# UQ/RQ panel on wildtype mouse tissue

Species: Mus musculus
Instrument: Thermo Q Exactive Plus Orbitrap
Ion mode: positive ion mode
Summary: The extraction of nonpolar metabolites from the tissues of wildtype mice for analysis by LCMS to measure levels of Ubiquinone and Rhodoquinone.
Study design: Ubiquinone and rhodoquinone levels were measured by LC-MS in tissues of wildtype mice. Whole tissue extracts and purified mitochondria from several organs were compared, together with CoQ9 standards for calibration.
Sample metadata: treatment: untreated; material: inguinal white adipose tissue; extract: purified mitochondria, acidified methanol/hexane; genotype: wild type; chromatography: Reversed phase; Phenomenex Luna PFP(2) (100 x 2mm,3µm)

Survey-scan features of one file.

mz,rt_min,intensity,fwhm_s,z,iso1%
844.629,4.35,3.4e4,7,-,-
937.738,4.35,3.3e4,7,-,-
737.487,4.35,3.1e4,5,-,-
630.620,4.35,2.6e4,7,-,-
632.639,4.35,2.5e4,13,-,-
621.535,4.35,2.4e4,8,-,-
698.028,4.35,1.9e4,6,-,-
844.129,4.35,1.7e4,2,-,-
988.702,4.35,1.7e4,7,-,-
751.056,4.35,1.6e4,6,-,-
664.998,4.35,1.4e4,7,-,-
781.077,4.35,1.4e4,7,-,-
788.894,4.35,1.3e4,4,-,-
702.539,4.36,5.7e4,6,-,-
709.497,4.36,5.7e4,4,-,-
606.530,4.36,5.1e4,6,-,-
809.604,4.36,5.1e4,2,-,-
627.506,4.36,4.7e4,2,-,-
787.593,4.36,4.6e4,5,-,-
923.741,4.36,4.1e4,9,-,-
774.587,4.36,3.9e4,6,-,-
933.696,4.36,3.6e4,9,-,-
821.612,4.36,3.3e4,7,-,-
842.653,4.36,2.8e4,4,-,-
984.761,4.36,2.5e4,3,-,-
718.550,4.36,2.2e4,6,-,-
980.731,4.36,2.2e4,10,-,-
827.662,4.36,2.2e4,7,-,-
890.650,4.36,2.0e4,13,-,-
973.720,4.36,1.9e4,6,-,-
960.727,4.36,1.6e4,5,-,-
837.536,4.37,5.6e4,4,1,54
904.630,4.37,5.0e4,2,1,72
764.575,4.37,5.0e4,4,-,-
837.687,4.37,4.1e4,3,-,-
761.570,4.37,3.9e4,3,-,-
689.518,4.37,3.7e4,6,-,-
635.466,4.37,3.0e4,6,-,-
818.582,4.37,1.9e4,4,-,-
975.734,4.37,1.9e4,8,-,-
731.425,4.37,1.5e4,2,-,-
707.027,4.37,1.4e4,5,-,-
641.002,4.37,1.4e4,3,-,-
799.608,4.38,5.9e4,6,1,57
638.569,4.38,5.2e4,8,-,-
606.378,4.38,5.0e4,2,-,-
622.403,4.38,4.0e4,4,-,-
837.134,4.38,3.6e4,7,-,-
937.723,4.38,3.0e4,10,-,-
609.414,4.38,2.5e4,4,-,-
735.520,4.38,2.5e4,6,-,-
815.617,4.39,6.0e4,2,-,-
672.533,4.39,5.7e4,12,-,-
664.561,4.39,4.7e4,4,-,-
911.712,4.39,4.5e4,12,-,-
670.532,4.39,4.0e4,13,-,-
613.613,4.39,3.7e4,17,-,-
743.072,4.39,3.5e4,3,2,136
660.498,4.39,3.4e4,4,-,-
846.616,4.39,3.2e4,8,-,-
669.525,4.39,3.0e4,3,-,-
945.717,4.39,2.2e4,9,-,-
637.372,4.39,1.3e4,4,-,-
894.175,4.40,5.6e4,7,-,-
773.432,4.40,5.6e4,10,-,-
825.694,4.40,5.5e4,4,-,-
702.416,4.40,5.3e4,9,-,-
624.561,4.40,4.1e4,4,-,-
656.535,4.40,4.1e4,6,-,-
775.575,4.40,3.9e4,6,1,66
817.450,4.40,3.7e4,12,-,-
889.656,4.40,3.0e4,6,-,-
745.580,4.40,2.8e4,4,-,-
955.758,4.40,2.0e4,5,-,-
878.718,4.40,2.0e4,8,-,-
992.743,4.40,1.8e4,4,-,-
714.451,4.41,5.5e4,6,-,-
866.672,4.41,4.7e4,5,-,-
636.562,4.41,4.5e4,5,-,-
755.579,4.41,4.4e4,3,2,68
723.632,4.41,4.3e4,4,-,-
940.745,4.41,4.2e4,5,1,87
760.578,4.41,4.2e4,6,-,-
734.553,4.41,3.3e4,6,-,-
698.555,4.41,3.3e4,5,-,-
888.643,4.41,3.1e4,10,-,-
699.041,4.41,2.8e4,4,-,-
812.654,4.41,2.5e4,4,-,-
867.144,4.41,2.1e4,2,-,-
631.311,4.41,1.4e4,4,-,-
733.558,4.42,5.4e4,4,2,50
771.615,4.42,4.8e4,10,-,-
661.440,4.42,4.6e4,7,-,-
652.552,4.42,3.8e4,6,-,-
827.594,4.42,3.8e4,3,-,-
632.401,4.42,3.5e4,3,-,-
699.046,4.42,3.1e4,4,-,-
715.565,4.42,3.1e4,4,-,-
804.611,4.42,2.8e4,5,-,-
714.579,4.42,2.8e4,6,-,-
